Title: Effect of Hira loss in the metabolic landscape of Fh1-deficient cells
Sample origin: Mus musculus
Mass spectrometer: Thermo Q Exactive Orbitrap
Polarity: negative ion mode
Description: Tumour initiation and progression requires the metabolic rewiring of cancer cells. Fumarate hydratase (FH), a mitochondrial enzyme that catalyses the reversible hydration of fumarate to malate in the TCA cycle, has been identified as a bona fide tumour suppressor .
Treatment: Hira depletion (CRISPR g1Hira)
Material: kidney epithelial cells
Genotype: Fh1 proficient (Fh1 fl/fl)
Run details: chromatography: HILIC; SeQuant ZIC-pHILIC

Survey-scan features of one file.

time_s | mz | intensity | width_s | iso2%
759 | 126.499 | 2.0e5 | 16 | -
759 | 545.969 | 9.9e4 | 15 | -
759 | 192.023 | 9.7e4 | 44 | -
760 | 93.035 | 1.1e6 | 13 | -
760 | 356.990 | 2.2e5 | 12 | -
760 | 701.944 | 1.6e5 | 15 | -
760 | 118.999 | 1.5e5 | 14 | -
760 | 149.009 | 1.4e5 | 17 | -
760 | 96.977 | 1.2e5 | 17 | -
760 | 723.917 | 9.9e4 | 9 | -
760 | 136.950 | 9.2e4 | 20 | -
761 | 158.926 | 2.6e5 | 14 | -
761 | 90.971 | 1.7e5 | 245 | -
761 | 317.100 | 9.5e4 | 6 | -
763 | 168.981 | 9.9e5 | 13 | -
763 | 219.563 | 7.0e5 | 10 | -
763 | 440.133 | 6.2e5 | 9 | -
763 | 427.027 | 1.6e5 | 16 | -
763 | 125.025 | 1.2e5 | 238 | -
763 | 154.975 | 9.2e4 | 12 | -
764 | 625.948 | 1.8e5 | 26 | -
764 | 382.551 | 1.7e5 | 9 | -
764 | 403.556 | 1.4e5 | 8 | -
765 | 282.954 | 1.2e6 | 9 | -
765 | 282.963 | 4.1e5 | 10 | -
765 | 166.975 | 1.1e5 | 12 | -
766 | 325.001 | 1.3e5 | 9 | -
766 | 205.036 | 9.9e4 | 16 | -
766 | 284.911 | 9.7e4 | 8 | -
767 | 98.967 | 2.5e5 | 102 | -
767 | 742.070 | 1.7e5 | 12 | -
767 | 141.003 | 1.1e5 | 52 | -
767 | 263.977 | 9.0e4 | 20 | -
768 | 303.084 | 9.4e5 | 9 | -
768 | 401.051 | 4.1e5 | 8 | -
768 | 723.924 | 1.1e5 | 16 | -
768 | 401.062 | 9.2e4 | 7 | -
770 | 150.971 | 1.8e5 | 10 | -
770 | 96.977 | 1.1e5 | 9 | -
771 | 140.919 | 9.0e4 | 6 | -
773 | 191.020 | 1.2e6 | 56 | -
773 | 138.020 | 8.5e5 | 149 | -
773 | 180.981 | 7.7e5 | 20 | -
773 | 343.068 | 1.4e5 | 45 | -
775 | 158.926 | 1.5e5 | 10 | -
777 | 338.067 | 1.0e5 | 7 | -
778 | 402.012 | 6.5e5 | 20 | -
778 | 194.901 | 2.5e5 | 57 | -
778 | 200.987 | 1.4e5 | 51 | -
778 | 96.977 | 1.0e5 | 13 | -
778 | 534.806 | 9.9e4 | 19 | -
778 | 187.025 | 9.0e4 | 16 | -
779 | 387.035 | 1.7e5 | 10 | -
779 | 236.024 | 9.0e4 | 7 | -
780 | 129.092 | 8.9e5 | 49 | -
780 | 289.068 | 2.8e5 | 8 | -
780 | 198.894 | 1.4e5 | 52 | -
781 | 88.988 | 1.1e6 | 9 | -
781 | 352.891 | 9.2e4 | 16 | -
782 | 80.965 | 3.0e5 | 135 | -
782 | 186.965 | 9.2e4 | 10 | -
784 | 588.076 | 3.0e5 | 9 | -
784 | 274.873 | 1.8e5 | 21 | -
784 | 243.018 | 1.0e5 | 7 | -
785 | 125.900 | 1.8e5 | 13 | -
785 | 219.164 | 1.0e5 | 17 | -
785 | 293.534 | 8.7e4 | 9 | -
786 | 292.916 | 1.5e5 | 29 | -
786 | 306.068 | 1.4e5 | 7 | -
786 | 196.941 | 1.1e5 | 7 | -
787 | 254.904 | 6.8e5 | 30 | -
787 | 709.121 | 1.4e5 | 9 | -
787 | 275.089 | 1.4e5 | 7 | -
787 | 74.991 | 1.3e5 | 265 | -
787 | 153.067 | 1.2e5 | 13 | -
787 | 236.975 | 8.9e4 | 31 | -
788 | 85.029 | 5.9e5 | 40 | -
788 | 196.886 | 4.5e5 | 30 | -
788 | 129.056 | 3.6e5 | 217 | -
788 | 194.917 | 2.3e5 | 7 | -
788 | 272.915 | 1.8e5 | 26 | -
789 | 98.956 | 1.2e6 | 7 | -
789 | 174.938 | 1.0e6 | 16 | -
789 | 195.927 | 7.0e5 | 9 | -
789 | 744.086 | 5.4e5 | 9 | 9
789 | 353.005 | 2.3e5 | 8 | -
789 | 118.942 | 1.6e5 | 8 | -
789 | 334.871 | 1.3e5 | 14 | -
791 | 176.917 | 6.6e5 | 9 | -
791 | 216.910 | 3.1e5 | 7 | -
791 | 308.049 | 2.2e5 | 9 | -
791 | 98.964 | 2.2e5 | 12 | -
791 | 97.960 | 1.8e5 | 14 | -
791 | 314.897 | 1.7e5 | 12 | -
791 | 216.919 | 1.6e5 | 10 | -
792 | 87.045 | 9.5e5 | 146 | -
792 | 91.040 | 3.8e5 | 212 | -
792 | 178.923 | 1.5e5 | 9 | -
792 | 246.932 | 1.3e5 | 9 | -
792 | 219.164 | 9.3e4 | 13 | -
793 | 93.035 | 1.2e6 | 52 | -
793 | 334.958 | 9.7e5 | 6 | -
793 | 266.901 | 7.9e5 | 10 | -
793 | 148.965 | 2.2e5 | 9 | -
793 | 306.990 | 2.2e5 | 14 | -
793 | 244.953 | 2.0e5 | 10 | -
793 | 465.983 | 1.9e5 | 15 | -
793 | 304.974 | 1.5e5 | 12 | -
793 | 252.915 | 1.1e5 | 31 | -
793 | 211.134 | 1.1e5 | 184 | -
793 | 154.088 | 9.5e4 | 267 | -
793 | 324.910 | 9.4e4 | 8 | -
793 | 404.044 | 9.1e4 | 10 | -
794 | 151.040 | 1.3e5 | 283 | -
794 | 125.900 | 1.3e5 | 10 | -
794 | 324.919 | 1.3e5 | 13 | -
795 | 85.029 | 1.2e6 | 7 | -
795 | 229.047 | 1.0e5 | 7 | -
796 | 247.058 | 3.7e5 | 8 | -
796 | 338.980 | 1.1e5 | 14 | -
797 | 268.740 | 1.5e5 | 217 | -
797 | 352.959 | 1.5e5 | 8 | -
797 | 294.863 | 1.1e5 | 22 | -
799 | 512.824 | 2.1e5 | 36 | -
799 | 254.992 | 1.3e5 | 8 | -
799 | 352.969 | 1.0e5 | 12 | -
800 | 139.007 | 8.4e5 | 7 | -
800 | 412.883 | 2.9e5 | 64 | -
800 | 244.998 | 2.4e5 | 9 | -
801 | 314.906 | 3.1e5 | 103 | -
801 | 125.900 | 1.3e5 | 12 | -
801 | 510.861 | 8.9e4 | 47 | -
802 | 168.982 | 2.4e5 | 8 | -
802 | 390.902 | 1.2e5 | 40 | -
802 | 236.894 | 1.2e5 | 27 | -
803 | 534.806 | 1.1e5 | 19 | -
803 | 610.801 | 9.6e4 | 19 | -
804 | 129.033 | 5.8e5 | 153 | -
804 | 414.847 | 1.7e5 | 44 | -
804 | 109.041 | 1.6e5 | 270 | -
804 | 406.035 | 1.3e5 | 90 | -
806 | 96.977 | 1.2e5 | 13 | -
808 | 388.935 | 1.6e5 | 9 | -
809 | 402.996 | 4.8e5 | 25 | -
809 | 580.940 | 2.6e5 | 16 | -
809 | 504.930 | 2.5e5 | 22 | 18
809 | 184.977 | 1.4e5 | 9 | -
810 | 290.968 | 2.0e5 | 11 | -
811 | 84.009 | 1.0e6 | 333 | -
811 | 442.018 | 3.3e5 | 23 | -
811 | 604.072 | 1.5e5 | 7 | -
811 | 195.992 | 1.0e5 | 36 | -
813 | 125.900 | 1.4e5 | 16 | -
813 | 189.041 | 1.2e5 | 21 | -
813 | 602.924 | 1.2e5 | 22 | -
813 | 251.962 | 1.1e5 | 23 | -
814 | 184.986 | 1.1e6 | 50 | -
814 | 484.967 | 2.8e5 | 20 | -
816 | 175.025 | 1.3e5 | 9 | -
817 | 140.011 | 9.1e4 | 46 | -
818 | 282.963 | 1.9e5 | 46 | -
821 | 394.847 | 2.2e5 | 74 | -
823 | 292.924 | 1.1e6 | 49 | -
823 | 236.984 | 2.1e5 | 71 | -
823 | 205.036 | 2.0e5 | 25 | -
823 | 363.126 | 1.1e5 | 34 | -
823 | 141.003 | 1.1e5 | 36 | -
823 | 158.926 | 8.8e4 | 27 | -
824 | 334.880 | 7.1e5 | 51 | -
824 | 234.969 | 8.8e4 | 40 | -
825 | 121.030 | 8.0e5 | 18 | -
825 | 189.004 | 1.3e5 | 15 | -
827 | 129.092 | 8.6e5 | 20 | -
828 | 136.992 | 5.6e5 | 78 | -
829 | 265.149 | 2.1e5 | 77 | -
829 | 125.900 | 1.3e5 | 27 | -
830 | 172.993 | 1.1e5 | 95 | -
831 | 504.013 | 1.2e5 | 63 | -
832 | 219.171 | 1.9e5 | 15 | -
834 | 481.978 | 9.0e5 | 34 | -
834 | 352.891 | 1.4e5 | 41 | -
835 | 116.983 | 1.4e5 | 35 | -
836 | 422.089 | 2.0e5 | 8 | -
837 | 173.009 | 8.5e5 | 15 | -
837 | 111.009 | 6.9e5 | 11 | -
837 | 87.009 | 4.2e5 | 18 | -
837 | 191.011 | 1.5e5 | 15 | -
838 | 73.029 | 3.7e5 | 75 | -
838 | 202.943 | 1.0e5 | 46 | -
838 | 113.061 | 1.0e5 | 257 | -
840 | 93.035 | 1.1e6 | 32 | -
841 | 191.029 | 1.3e5 | 13 | -
841 | 284.912 | 1.2e5 | 32 | -
842 | 178.885 | 5.1e5 | 42 | -
843 | 197.895 | 6.4e5 | 42 | -
843 | 87.009 | 4.1e5 | 6 | -
843 | 248.024 | 1.5e5 | 12 | -
843 | 198.894 | 1.4e5 | 41 | -
844 | 73.029 | 3.5e5 | 9 | -
844 | 194.901 | 2.6e5 | 41 | -
844 | 98.967 | 2.2e5 | 20 | -
847 | 147.030 | 8.8e5 | 11 | -
847 | 354.839 | 1.6e5 | 39 | -
849 | 93.035 | 1.0e6 | 5 | -
849 | 87.009 | 4.0e5 | 15 | -
849 | 144.759 | 1.6e5 | 9 | -
849 | 601.011 | 1.3e5 | 7 | -
849 | 289.011 | 9.9e4 | 8 | -
850 | 78.959 | 9.9e5 | 8 | -
850 | 85.029 | 3.3e5 | 49 | -
850 | 125.900 | 1.1e5 | 16 | -
851 | 185.082 | 1.7e5 | 281 | -
852 | 80.917 | 1.6e5 | 100 | -
855 | 111.009 | 7.9e5 | 15 | -
858 | 75.009 | 4.2e5 | 196 | -
861 | 233.031 | 9.4e4 | 9 | -
863 | 198.899 | 8.9e4 | 37 | -
864 | 352.851 | 1.9e5 | 40 | -
864 | 191.029 | 1.3e5 | 8 | -
864 | 296.870 | 1.0e5 | 32 | -
865 | 78.959 | 1.0e6 | 23 | -
865 | 191.011 | 1.7e5 | 54 | -
866 | 236.903 | 3.5e5 | 71 | -
866 | 374.848 | 1.1e5 | 23 | -
866 | 125.900 | 1.0e5 | 23 | -
868 | 274.873 | 8.8e5 | 41 | -
868 | 314.881 | 7.0e5 | 27 | -
868 | 275.873 | 1.5e5 | 40 | -
869 | 255.913 | 9.3e4 | 29 | -
872 | 332.891 | 1.2e5 | 25 | -
873 | 93.035 | 9.2e5 | 9 | -
873 | 521.985 | 2.8e5 | 53 | -
873 | 98.967 | 2.3e5 | 137 | -
873 | 392.858 | 9.8e4 | 25 | -
875 | 174.989 | 8.1e5 | 8 | -
875 | 336.888 | 1.3e5 | 30 | -
875 | 356.862 | 9.4e4 | 30 | -
875 | 434.865 | 8.8e4 | 26 | -
879 | 147.030 | 4.9e5 | 84 | -
879 | 87.009 | 4.7e5 | 20 | -
880 | 121.030 | 8.2e5 | 70 | -
880 | 191.011 | 2.4e5 | 27 | -
880 | 265.058 | 1.5e5 | 13 | -
882 | 338.989 | 4.0e5 | 98 | -
882 | 216.929 | 3.1e5 | 104 | -
882 | 243.076 | 9.6e4 | 13 | -
883 | 87.009 | 4.8e5 | 8 | -
885 | 225.008 | 1.5e5 | 11 | -
885 | 125.900 | 1.1e5 | 22 | -
886 | 358.902 | 4.8e5 | 14 | -
886 | 99.045 | 8.9e4 | 249 | -
887 | 112.937 | 2.0e5 | 18 | -
887 | 219.187 | 9.4e4 | 16 | -
889 | 209.009 | 1.6e5 | 13 | -
889 | 196.903 | 1.1e5 | 41 | -
890 | 116.929 | 9.6e5 | 57 | -
891 | 96.960 | 5.4e5 | 15 | -
892 | 87.009 | 5.2e5 | 5 | -
893 | 129.092 | 8.3e5 | 13 | -
893 | 195.906 | 4.6e5 | 136 | -
893 | 272.884 | 3.5e5 | 137 | -
893 | 125.900 | 1.0e5 | 13 | -
893 | 82.030 | 8.9e4 | 186 | -
896 | 191.011 | 2.4e5 | 53 | -
897 | 87.009 | 4.7e5 | 13 | -
897 | 320.063 | 1.1e5 | 7 | -
898 | 93.035 | 1.1e6 | 8 | -
899 | 129.092 | 7.7e5 | 6 | -
899 | 198.954 | 9.4e4 | 67 | -
900 | 174.102 | 1.2e5 | 15 | -
900 | 156.078 | 9.3e4 | 13 | -
901 | 131.083 | 7.3e5 | 14 | -
901 | 271.082 | 2.4e5 | 17 | -
901 | 293.064 | 1.5e5 | 15 | -
901 | 195.087 | 1.3e5 | 17 | -
901 | 467.036 | 9.6e4 | 12 | -
903 | 130.096 | 9.1e4 | 204 | -
904 | 191.027 | 2.1e5 | 91 | -
904 | 391.041 | 8.7e4 | 15 | -
906 | 129.092 | 8.0e5 | 13 | -
906 | 85.029 | 3.2e5 | 15 | -
907 | 93.035 | 1.1e6 | 30 | -
907 | 143.916 | 1.3e5 | 154 | -
908 | 78.959 | 7.2e5 | 60 | -
908 | 210.992 | 5.7e5 | 8 | -
908 | 80.917 | 2.6e5 | 60 | -
911 | 114.933 | 3.3e5 | 9 | -
912 | 96.960 | 5.4e5 | 13 | -
913 | 85.029 | 3.0e5 | 7 | -
915 | 175.947 | 1.1e5 | 63 | -
917 | 194.902 | 1.1e5 | 50 | -
917 | 125.900 | 1.0e5 | 13 | -
919 | 129.092 | 8.4e5 | 7 | -
919 | 174.938 | 1.4e5 | 39 | -
919 | 236.984 | 9.1e4 | 32 | -
920 | 80.965 | 2.6e5 | 11 | -
920 | 152.987 | 1.8e5 | 12 | -
921 | 138.020 | 7.7e5 | 78 | -
921 | 334.880 | 1.4e5 | 33 | -
921 | 118.918 | 1.1e5 | 137 | -
922 | 352.850 | 1.3e5 | 39 | -
922 | 374.847 | 9.8e4 | 36 | -
924 | 87.009 | 4.7e5 | 20 | -
926 | 78.919 | 2.6e5 | 81 | -
926 | 254.982 | 2.2e5 | 11 | -
927 | 73.029 | 3.9e5 | 82 | -
927 | 372.972 | 1.2e5 | 51 | -
928 | 125.900 | 8.8e4 | 8 | -
931 | 122.025 | 2.9e5 | 274 | -
933 | 80.917 | 3.2e5 | 21 | -
933 | 156.949 | 9.3e4 | 131 | -
934 | 129.092 | 8.1e5 | 22 | -
934 | 87.009 | 4.5e5 | 5 | -
934 | 78.919 | 3.0e5 | 19 | -
934 | 348.913 | 1.8e5 | 77 | -
934 | 222.992 | 1.1e5 | 8 | -
935 | 93.035 | 1.1e6 | 26 | -
935 | 130.087 | 5.2e5 | 20 | -
935 | 123.057 | 1.6e5 | 256 | -
936 | 121.030 | 8.7e5 | 49 | -
936 | 85.029 | 3.4e5 | 13 | -
936 | 219.187 | 8.9e4 | 7 | -
938 | 253.924 | 1.2e5 | 65 | -
938 | 117.929 | 1.1e5 | 145 | -
940 | 192.912 | 1.4e5 | 130 | -
940 | 408.880 | 1.1e5 | 67 | -
942 | 312.973 | 1.3e5 | 68 | -
943 | 87.009 | 4.5e5 | 11 | -
943 | 191.013 | 2.2e5 | 32 | -
943 | 254.982 | 1.5e5 | 9 | -
943 | 191.032 | 9.7e4 | 92 | -
943 | 196.904 | 8.7e4 | 7 | -
945 | 80.917 | 3.5e5 | 12 | -
945 | 100.040 | 1.5e5 | 334 | -
946 | 330.902 | 4.8e5 | 96 | 11
946 | 124.041 | 4.5e5 | 335 | -
946 | 191.012 | 2.6e5 | 79 | -
946 | 390.869 | 1.1e5 | 75 | -
946 | 313.891 | 1.0e5 | 65 | -
947 | 312.892 | 5.6e5 | 95 | -
947 | 85.029 | 3.3e5 | 8 | -
947 | 125.900 | 1.0e5 | 19 | -
948 | 196.904 | 1.1e5 | 89 | -
948 | 286.014 | 1.0e5 | 55 | -
949 | 252.925 | 1.1e6 | 98 | -
949 | 116.929 | 1.0e6 | 79 | -
949 | 234.914 | 6.9e5 | 102 | -
950 | 129.092 | 8.3e5 | 9 | -
950 | 254.921 | 9.5e4 | 61 | -
950 | 282.099 | 8.8e4 | 112 | -
952 | 87.009 | 4.7e5 | 6 | -
952 | 85.029 | 3.1e5 | 6 | -
954 | 78.919 | 3.3e5 | 11 | -
954 | 238.911 | 9.2e4 | 73 | -
955 | 193.024 | 4.7e5 | 124 | -
955 | 294.994 | 3.0e5 | 105 | -
955 | 332.860 | 9.6e4 | 55 | -
956 | 129.092 | 8.1e5 | 9 | -
956 | 78.959 | 5.1e5 | 13 | -
956 | 330.862 | 9.1e4 | 58 | -
959 | 191.029 | 2.4e5 | 107 | -
960 | 129.033 | 4.5e5 | 9 | -
960 | 101.024 | 3.6e5 | 81 | -
960 | 252.999 | 9.6e4 | 7 | -
960 | 93.001 | 9.3e4 | 210 | -
961 | 87.009 | 4.7e5 | 9 | -
961 | 254.883 | 3.8e5 | 58 | -
961 | 85.029 | 2.9e5 | 9 | -
961 | 132.030 | 8.7e4 | 119 | -
962 | 80.917 | 3.6e5 | 18 | -
964 | 125.900 | 1.2e5 | 18 | -
966 | 80.917 | 3.7e5 | 5 | -
968 | 93.035 | 1.0e6 | 16 | -
968 | 252.885 | 3.7e5 | 63 | -
968 | 191.013 | 1.6e5 | 16 | -
968 | 229.072 | 1.3e5 | 134 | -
968 | 155.002 | 9.0e4 | 68 | -
970 | 138.020 | 7.6e5 | 109 | -
970 | 87.009 | 4.3e5 | 14 | -
971 | 191.012 | 2.0e5 | 21 | -
973 | 129.092 | 8.4e5 | 11 | -
973 | 129.033 | 4.4e5 | 28 | -
973 | 80.917 | 4.0e5 | 15 | -
973 | 85.029 | 3.1e5 | 11 | -
973 | 158.926 | 2.8e5 | 13 | -
973 | 215.057 | 2.4e5 | 132 | -
973 | 340.841 | 1.4e5 | 12 | -
974 | 219.186 | 8.9e4 | 20 | -
976 | 78.919 | 3.5e5 | 34 | -
976 | 172.026 | 1.1e5 | 118 | -
976 | 125.900 | 9.0e4 | 19 | -
977 | 116.929 | 1.0e6 | 20 | -
977 | 140.072 | 5.8e5 | 118 | -
979 | 133.014 | 5.6e5 | 61 | -
979 | 165.020 | 4.9e5 | 167 | -
979 | 184.062 | 2.8e5 | 119 | -
979 | 140.920 | 1.6e5 | 46 | -
980 | 87.045 | 8.5e5 | 241 | -
980 | 147.030 | 5.7e5 | 55 | -
980 | 235.954 | 2.7e5 | 16 | -
